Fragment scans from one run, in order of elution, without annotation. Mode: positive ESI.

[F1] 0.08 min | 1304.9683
187.0439 4
491.9221 4
681.9586 7
683.9506 18
685.9503 19
701.8640 7
701.9624 100
702.9642 18
703.8199 4
703.8594 4
703.9563 43
704.9589 4
711.9534 15
712.9574 4
713.9470 5
983.2606 5
1076.4948 4
1304.9757 19

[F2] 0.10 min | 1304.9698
495.9140 4
666.9819 4
681.9472 6
683.8804 5
683.9454 18
684.9587 6
685.8422 4
685.9488 18
686.2193 4
686.9618 4
701.9606 100
702.9732 16
703.9573 44
704.9454 6
713.9559 10
724.9662 4
725.0137 4
1304.9677 25

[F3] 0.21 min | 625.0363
331.9520 4
393.9720 4
455.9871 4
475.9934 4
477.9885 7
540.0043 14
541.0078 4
558.0151 5
622.0281 100
623.0306 35

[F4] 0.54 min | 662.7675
121.0283 15
144.0682 13
167.0336 37
178.0516 18
186.0765 32
189.1243 25
197.0434 22
204.0865 53
208.0619 14
214.0694 16
215.0555 17
256.0804 20
270.1456 18
274.0907 100
275.0934 21
292.1009 33
366.1383 13
377.2001 23

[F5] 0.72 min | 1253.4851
126.0574 19
168.0644 13
186.0763 33
189.0881 21
204.0859 99
205.0904 13
274.0922 100
275.0951 14
292.1022 66
306.1663 58
366.1400 23
495.1803 75
496.1853 12
509.2448 28
510.2518 11
657.2321 26
800.3395 26
1253.4849 13

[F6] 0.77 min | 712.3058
138.0544 12
167.0320 23
175.1194 13
179.0324 23
186.0762 28
197.0450 32
204.0874 21
232.0807 13
256.0813 18
259.1422 12
274.0925 100
275.0932 18
292.1010 23
476.2824 55
477.2863 14
478.2545 13
679.3627 87
680.3607 21

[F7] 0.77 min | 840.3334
121.0283 13
138.0559 11
167.0349 34
186.0794 13
196.0611 15
197.0454 13
204.0856 42
217.1178 40
274.0928 100
275.0979 16
292.1034 35
293.1037 11
366.1394 11
480.2076 20
498.2157 18
516.2278 23
732.3394 47
733.3334 24

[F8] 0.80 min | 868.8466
121.0279 9
167.0334 25
168.0645 9
179.0322 9
186.0767 9
197.0431 20
204.0870 22
215.0534 11
217.1169 12
256.0800 10
274.0915 100
275.0950 10
292.1011 25
555.2421 20
573.2518 28
603.3021 9
789.3606 25
790.3655 10

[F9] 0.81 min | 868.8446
138.0562 9
167.0341 28
186.0770 10
197.0431 16
204.0883 18
215.0549 10
217.1186 18
256.0839 17
274.0915 100
275.0937 18
292.1016 32
293.1076 10
537.2266 10
555.2410 21
573.2522 25
603.2961 13
789.3594 22
790.3703 9

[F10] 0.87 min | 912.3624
167.0346 21
179.0323 7
186.0765 8
197.0443 16
204.0870 17
215.0539 11
256.0808 9
274.0912 100
275.0943 17
292.1017 26
369.1751 6
603.2961 10
642.2711 13
643.2744 6
660.2821 27
661.2887 8
876.3900 30
877.3930 12

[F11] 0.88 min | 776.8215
126.0535 11
167.0340 18
179.0347 14
197.0450 21
204.0853 11
214.0708 12
256.0796 11
270.1457 14
274.0921 100
275.0938 10
292.1010 24
399.1873 15
417.1987 17
488.2696 12
498.2513 15
516.2642 24
605.3101 40
606.3145 11

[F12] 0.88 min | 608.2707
121.0290 20
126.0552 19
151.0407 27
167.0342 35
179.0324 25
186.0775 21
196.0628 25
197.0458 52
215.0561 19
230.1062 35
232.0827 20
256.0841 21
274.0934 100
275.0957 22
292.1028 50
325.1838 21
444.2428 19
603.2944 19

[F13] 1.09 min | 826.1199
126.0554 5
143.0808 3
159.0931 7
186.0746 3
188.0702 46
189.0739 6
205.0960 7
206.0978 4
274.0844 4
364.0641 3
622.0263 100
622.8949 3
623.0258 23

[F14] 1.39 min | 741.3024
147.0959 17
167.0318 21
168.0637 19
186.0796 18
197.0442 28
204.0861 23
215.0534 17
232.0863 25
256.0835 22
274.0918 100
275.0927 17
292.1039 21
307.1113 34
324.1393 41
534.2720 31
602.0233 19
695.9695 21
721.9529 18

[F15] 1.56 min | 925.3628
174.0578 12
175.0861 17
186.0771 11
191.0853 11
204.0863 33
274.0915 42
279.1140 12
292.1020 23
306.1648 17
307.1109 31
308.1135 12
324.1368 100
325.1387 18
368.1252 43
417.1984 12
495.1816 20
534.2760 62
535.2785 11

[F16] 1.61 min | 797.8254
121.0274 17
167.0330 32
179.0334 28
186.0775 18
196.0612 15
197.0454 22
204.0878 22
229.1188 14
274.0910 100
275.0931 14
292.1006 24
316.1029 44
334.1113 16
399.1855 23
498.2526 17
516.2615 23
605.3107 34
606.3157 13

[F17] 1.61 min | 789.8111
126.0538 17
138.0514 13
167.0342 32
179.0343 16
186.0759 17
197.0430 27
204.0865 24
214.0688 15
215.0551 16
227.1021 24
274.0899 100
275.0909 18
292.1006 29
344.1809 72
345.1798 14
431.2135 13
631.2902 32
632.2916 18

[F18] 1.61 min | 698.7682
121.0294 19
126.0557 15
166.0488 11
167.0338 31
186.0762 22
197.0442 14
204.0869 26
214.0716 14
215.0551 13
228.1343 21
247.1086 18
256.0802 17
274.0914 100
275.0955 21
292.1027 31
334.1457 15
428.2438 15
449.2062 12

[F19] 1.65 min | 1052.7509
121.0282 8
126.0551 6
138.0556 8
167.0336 20
179.0339 10
186.0770 15
197.0447 19
204.0869 40
214.0721 7
215.0534 6
256.0818 8
274.0909 100
275.0952 12
292.1014 33
293.1053 6
366.1399 9
495.1787 9
657.2325 8

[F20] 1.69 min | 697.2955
121.0276 13
126.0554 13
167.0342 27
179.0338 15
186.0767 19
196.0593 14
197.0447 29
204.0868 27
214.0710 11
215.0547 10
247.1107 17
256.0805 16
274.0914 100
275.0938 17
292.1013 31
316.1323 15
446.2597 13
449.2061 17

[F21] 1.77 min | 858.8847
121.0272 16
167.0329 15
179.0330 10
183.1486 7
186.0745 18
197.0436 18
204.0860 13
211.1446 7
232.0815 8
256.0794 12
274.0916 100
275.0950 10
292.1021 26
559.3107 8
656.3613 15
769.4445 56
770.4471 19
771.4431 6

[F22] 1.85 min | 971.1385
106.0647 24
160.0433 14
174.0558 17
192.0479 23
204.0851 3
274.0916 3
333.0890 4
350.1165 34
351.1190 7
415.2181 3
622.0287 100
623.0303 14

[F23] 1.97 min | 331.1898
119.0839 23
161.0965 39
167.0857 31
179.0866 23
181.1002 28
183.1159 33
194.1091 28
195.1158 26
207.1155 42
208.1228 25
209.1328 70
210.1353 25
235.1475 31
249.1638 31
252.1505 39
267.1721 31
270.1599 49
331.1872 100

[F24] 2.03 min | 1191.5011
337.2516 11
462.2664 100
463.2698 29
464.2652 9
478.2622 7
480.2770 65
481.2805 19
482.2784 5
498.2877 59
499.2893 17
516.2969 13
517.3013 5
1013.5768 14
1014.5773 6
1031.5870 10
1032.5917 7
1111.5410 6
1112.5482 5

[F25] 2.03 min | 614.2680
126.0214 11
199.1481 3
208.0628 9
209.1329 5
213.1644 4
227.1421 9
227.1789 5
319.2413 11
337.2516 38
338.2537 10
462.2659 100
463.2688 30
464.2650 8
480.2760 17
481.2793 6
498.2856 6

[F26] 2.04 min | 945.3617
160.0430 100
161.0450 6
162.0385 3
191.0813 11
337.2516 4
350.1161 43
351.1178 7
462.2659 21
463.2696 6
480.2766 9
498.2870 5

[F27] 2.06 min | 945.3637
160.0426 100
161.0446 6
191.0812 14
337.2505 6
338.2570 4
350.1157 42
351.1184 7
462.2660 34
463.2667 8
480.2767 15
481.2816 4
498.2873 8

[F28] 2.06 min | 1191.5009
337.2510 16
462.2665 100
463.2707 28
464.2649 7
480.2758 80
481.2793 28
482.2766 5
498.2864 57
499.2909 17
500.2892 7
516.2970 13
517.3011 5
1013.5777 12
1014.5748 10
1031.5885 14
1032.5914 9
1033.5925 5
1111.5411 10

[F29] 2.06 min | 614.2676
126.0216 12
199.1478 5
208.0640 7
209.1319 5
227.1429 10
227.1785 5
229.1550 3
319.2418 13
337.2515 47
338.2543 11
352.1565 4
462.2661 100
463.2690 27
464.2672 10
480.2762 17
481.2781 6
498.2863 4
536.2335 3

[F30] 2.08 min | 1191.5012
319.2419 5
337.2507 28
462.2657 100
463.2689 38
464.2651 6
480.2763 89
481.2830 35
482.2762 20
498.2869 70
499.2890 17
516.2963 19
517.3029 6
520.2725 5
1013.5733 13
1014.5717 8
1031.5853 8
1032.5922 10
1111.5421 7

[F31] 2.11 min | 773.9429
126.0222 41
159.1163 4
161.1319 6
208.0638 4
319.2411 6
337.2515 23
338.2548 7
355.2624 19
356.2652 4
450.2643 4
462.2665 50
463.2695 16
464.2656 5
480.2770 100
481.2791 29
482.2788 8
498.2848 11
499.2881 4

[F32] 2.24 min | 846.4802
126.0218 9
208.0659 3
213.1618 3
227.1459 4
267.1746 13
268.1736 3
285.1842 5
313.1808 3
319.2419 7
331.1901 6
337.2506 26
338.2563 10
462.2656 100
463.2694 31
464.2676 11
480.2750 23
481.2804 10
498.2850 11

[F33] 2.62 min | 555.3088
85.0295 28
105.0692 24
109.1009 19
122.0272 37
130.0504 44
133.0988 21
144.1016 36
145.0986 17
147.1172 39
162.0224 29
189.1624 47
201.1629 21
333.2037 25
455.3051 25
456.3194 21
505.3247 20
553.2929 22
555.3048 100

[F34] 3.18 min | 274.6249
104.1067 26
124.9990 29
146.9765 23
170.9156 18
178.9194 14
181.0271 15
184.0731 49
188.9267 31
196.9298 43
206.9288 19
214.9395 86
216.9810 23
228.9780 16
232.9522 36
237.9924 48
252.9557 27
256.0035 100
270.9648 26

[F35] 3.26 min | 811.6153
104.1068 26
105.1088 4
184.0731 76
185.0760 7
258.1120 5
476.3105 9
494.3229 100
495.3266 28
496.3279 5

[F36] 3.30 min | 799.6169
104.1063 45
184.0733 100
185.0774 7
258.1098 5
299.2596 6
322.2087 3
399.3264 3
445.2261 4
464.3100 19
482.2270 6
482.3233 87
483.3251 39
484.3351 5

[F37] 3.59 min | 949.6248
104.1076 14
184.0727 33
478.3214 9
496.2383 3
496.3384 100
497.3416 40
498.3378 5
518.3180 4
519.3423 3

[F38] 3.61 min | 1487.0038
104.1070 9
184.0731 9
478.3294 5
496.3405 100
497.3441 23
498.3452 4
599.4381 3
991.6719 44
992.6753 22
993.6771 7

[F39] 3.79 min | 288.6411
104.1059 44
124.9999 42
149.0127 20
170.9128 22
178.9209 23
184.0745 75
188.9252 36
196.9291 50
206.9339 28
214.9400 99
216.9779 23
232.9507 28
237.9916 65
240.0997 18
252.9555 39
256.0034 100
270.9636 23
274.0123 27

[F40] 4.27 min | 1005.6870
104.1067 16
184.0739 33
185.0768 3
506.3576 5
507.3561 3
524.3698 100
525.3722 33
526.2889 4
526.3774 7
546.3550 3

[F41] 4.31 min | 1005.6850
104.1067 19
184.0724 34
506.3643 7
524.3687 100
525.3734 30
526.3752 7
546.3525 4

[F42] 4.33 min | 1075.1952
104.1067 86
105.1091 10
184.0728 58
487.2802 20
488.2823 23
489.2836 6
506.3598 10
524.3702 100
525.3732 30
526.3740 8
546.3511 44
547.3548 46
548.3530 11
578.2868 13
681.3940 12
682.3935 6
1070.7163 9
1075.1971 16

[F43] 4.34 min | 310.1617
86.0942 10
104.1079 10
162.9012 10
178.9179 13
184.0733 27
188.9225 33
190.9620 10
196.9298 31
214.9409 60
232.9498 19
237.9918 63
240.9561 20
244.9493 9
252.9558 17
256.0028 100
258.0255 9
270.9660 14
274.0136 34

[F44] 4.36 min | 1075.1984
104.1075 100
105.1109 21
184.0746 33
185.0791 9
487.2779 29
488.2806 19
489.3002 12
524.3682 18
525.3663 12
546.3505 54
547.3580 59
548.2960 9
548.3588 17
549.3807 10
552.4053 9
655.2881 9
1071.7283 12
1071.7970 9

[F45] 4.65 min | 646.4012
165.0923 4
199.0227 17
469.3643 100
470.3672 46
471.3707 8
646.3988 8

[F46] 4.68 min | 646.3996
165.0921 5
199.0205 14
469.3642 100
470.3679 36
471.3707 9
646.3983 6

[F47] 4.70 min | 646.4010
163.0018 3
165.0939 4
181.0113 4
199.0215 16
469.3652 100
470.3680 35
471.3687 6
627.3898 5
646.3995 9

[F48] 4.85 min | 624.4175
165.0909 62
166.0940 7
393.9697 4
455.9863 4
475.9924 4
477.9909 6
540.0059 12
558.0177 5
622.0282 100

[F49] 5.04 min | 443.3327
95.0896 4
104.1107 4
109.0568 3
145.0552 4
156.1034 3
158.9677 4
165.0890 10
168.1375 3
176.1185 3
176.9940 6
183.9928 3
187.0627 2
233.0087 3
261.1314 3
274.0128 2
281.2727 3
338.1909 3
443.3339 100

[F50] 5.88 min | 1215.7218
126.0552 22
138.0537 11
144.0636 5
186.0739 45
204.0881 100
205.0901 10
205.1716 6
222.0979 7
366.1387 86
366.3628 6
367.1431 20
490.4482 6
491.4684 7
508.4695 10
694.2295 5
737.1417 5
780.5422 7
781.5371 5

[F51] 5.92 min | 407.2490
86.0956 16
90.9515 13
128.9648 9
151.9809 8
153.0704 27
163.0167 10
165.0608 9
185.0098 9
199.0394 8
226.9387 8
251.0455 100
252.0486 26
264.2743 9
311.1561 9
330.1749 9
333.1489 12
335.1645 19
351.1528 9

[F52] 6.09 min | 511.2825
77.0401 11
135.1176 8
142.9388 100
143.9422 8
144.9395 8
147.9767 10
148.1221 8
150.1402 10
160.9557 9
165.0917 8
168.0664 9
179.1789 8
242.9927 9
244.0617 8
278.1390 9
369.3461 9
509.2675 8
509.5847 12

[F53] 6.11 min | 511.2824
50.0038 6
142.9385 100
144.9347 10
160.9524 7
161.0989 9
161.1378 5
166.0884 7
186.0542 6
201.1042 6
205.1200 6
219.1561 6
257.2490 6
443.2624 6
467.2504 7
507.2784 6
508.4878 6
508.5772 11
509.5439 4

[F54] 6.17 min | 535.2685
97.0656 10
147.1180 9
220.1651 11
224.2381 13
236.2406 15
262.2533 9
264.1904 9
264.2681 10
268.9764 9
283.2568 9
335.1633 17
422.3926 9
448.2262 11
463.3007 13
476.2795 9
478.3250 12
519.2654 9
535.2698 100

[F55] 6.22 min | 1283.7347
127.1508 7
138.0511 6
146.9851 6
163.0586 6
168.0678 10
186.0810 6
187.0798 5
204.0866 21
205.0857 6
269.1919 6
366.1382 46
367.1405 19
368.1407 7
744.4265 6
918.5837 5
1283.7460 100

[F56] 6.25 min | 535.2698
96.0852 5
163.0103 6
202.0485 6
236.2313 8
264.2664 23
280.2617 5
281.2640 6
283.2849 6
289.1353 6
437.2705 6
449.2388 11
463.2412 14
476.2574 7
507.2573 6
508.2372 7
509.2910 10
510.3090 8
535.2697 100

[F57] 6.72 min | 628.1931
167.0559 24
223.0639 67
224.0624 27
225.0429 59
281.0522 21
285.0113 65
299.0605 47
300.0616 18
301.0594 24
303.0220 24
331.1026 58
343.1026 24
355.0672 100
356.0682 40
357.0722 18
359.0286 39
371.0978 23
373.0772 19

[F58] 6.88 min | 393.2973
81.0731 14
102.0907 7
107.0736 8
121.1010 7
148.1098 7
149.0225 20
159.1183 9
161.1090 6
163.1476 6
170.0381 7
191.1406 6
281.1720 8
282.1767 12
393.2935 100

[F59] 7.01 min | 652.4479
79.0526 5
120.9411 4
123.1189 5
155.1072 5
178.1262 6
184.0741 29
189.1196 5
218.1540 100
219.1568 24
239.1924 5
251.2092 4
272.2126 4
282.2794 6
347.1705 4
435.3006 90
436.3026 24
437.3043 7
650.4325 5

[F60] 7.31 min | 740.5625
95.0883 7
117.0903 9
133.1043 11
157.0877 8
175.1329 6
205.1114 6
206.1362 8
215.1359 6
221.1386 6
225.0409 6
231.1551 6
233.1737 11
239.0909 7
447.2937 8
505.3275 13
559.4662 10
573.3331 6
740.5623 100

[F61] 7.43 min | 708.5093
111.1021 9
115.0748 10
171.1743 8
184.0748 100
185.0736 12
217.1944 9
342.1499 8
465.3322 8
495.2663 38
496.2651 9
543.8119 8
551.3275 35
552.3286 15
607.3930 19
608.3918 14
609.4107 12
663.4471 33
664.4567 16

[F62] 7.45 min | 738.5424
107.0840 9
114.0624 9
115.0759 9
117.0959 8
147.1018 9
206.1366 10
233.1786 12
289.2032 9
291.2206 10
292.2719 9
293.2301 9
347.2079 10
490.8017 10
505.3432 15
563.3648 12
621.4173 9
622.3741 9
738.5518 100

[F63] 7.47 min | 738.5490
115.0760 7
117.0905 5
149.1320 5
177.1058 5
184.0746 6
201.1636 5
205.1458 5
293.1858 5
315.2728 5
339.1916 5
409.2687 5
453.2935 4
470.3593 4
505.3420 9
563.3790 8
621.3859 5
695.1173 4
738.5494 100

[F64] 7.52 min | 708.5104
89.0623 11
149.1270 10
184.0735 71
185.0784 9
383.1352 13
439.2042 22
439.2380 11
440.1982 9
495.2640 81
496.2682 27
551.3306 100
552.3298 40
553.3439 16
607.3917 73
608.3803 26
609.4093 13
663.4500 33
664.4492 13

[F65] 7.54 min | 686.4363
264.2695 6
282.2789 7
310.3220 5
328.0796 4
392.1484 4
414.1778 4
424.2640 3
439.2064 4
497.2634 4
517.3157 4
648.6221 4
648.6576 4
665.6050 4
666.6387 7
668.6484 3
683.4765 4
684.4788 4
686.4363 100

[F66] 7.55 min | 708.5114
184.0736 36
185.0759 7
439.2006 14
440.2026 9
442.1949 6
495.1766 11
495.2652 100
496.2707 28
497.2635 6
551.3276 59
552.3303 24
553.3385 6
607.3929 64
608.3954 22
609.3983 9
663.4515 54
664.4573 17
691.6209 7

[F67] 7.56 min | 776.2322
223.0639 37
225.0430 9
281.0540 15
285.0103 25
286.0121 14
297.0796 17
299.0620 41
300.0614 17
303.0206 10
341.0169 9
355.0707 100
356.0707 30
357.0671 30
359.0283 51
360.0300 19
371.1003 29
372.1045 12
429.0847 20

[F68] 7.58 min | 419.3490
125.0578 9
126.0686 9
139.0814 12
153.0556 100
154.0669 10
231.1461 8
283.2737 10
417.4022 8
419.3484 12

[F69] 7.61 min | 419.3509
99.0450 4
105.0741 4
114.0263 3
125.0610 11
141.0586 18
142.0514 3
153.0549 100
154.0589 10
307.2207 4
349.1922 3
361.1865 4
419.3484 12

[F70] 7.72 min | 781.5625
115.0728 7
117.0897 6
146.9845 17
173.1531 11
183.9715 7
184.0744 100
185.0750 9
233.1749 5
430.3207 6
445.3163 6
447.2909 6
465.2216 6
496.3433 4
572.4760 7
597.4929 13
721.4623 6
722.4750 5
781.5627 7

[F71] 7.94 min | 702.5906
87.0481 5
125.1358 5
184.0737 100
185.0759 7
256.2699 8
266.2856 10
284.2982 7
302.3052 6
314.2168 4
387.3294 4
468.0133 4
504.5469 4
507.3240 4
522.5270 17
523.5441 6
540.5381 6
591.9014 4
629.4243 5

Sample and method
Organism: Mus musculus
MS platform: impact
Study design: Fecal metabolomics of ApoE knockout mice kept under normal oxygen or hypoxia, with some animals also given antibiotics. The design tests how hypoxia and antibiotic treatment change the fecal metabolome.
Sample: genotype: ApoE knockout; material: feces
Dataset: ApoE-Knockout Mice Hypoxia Antibiotics
Repository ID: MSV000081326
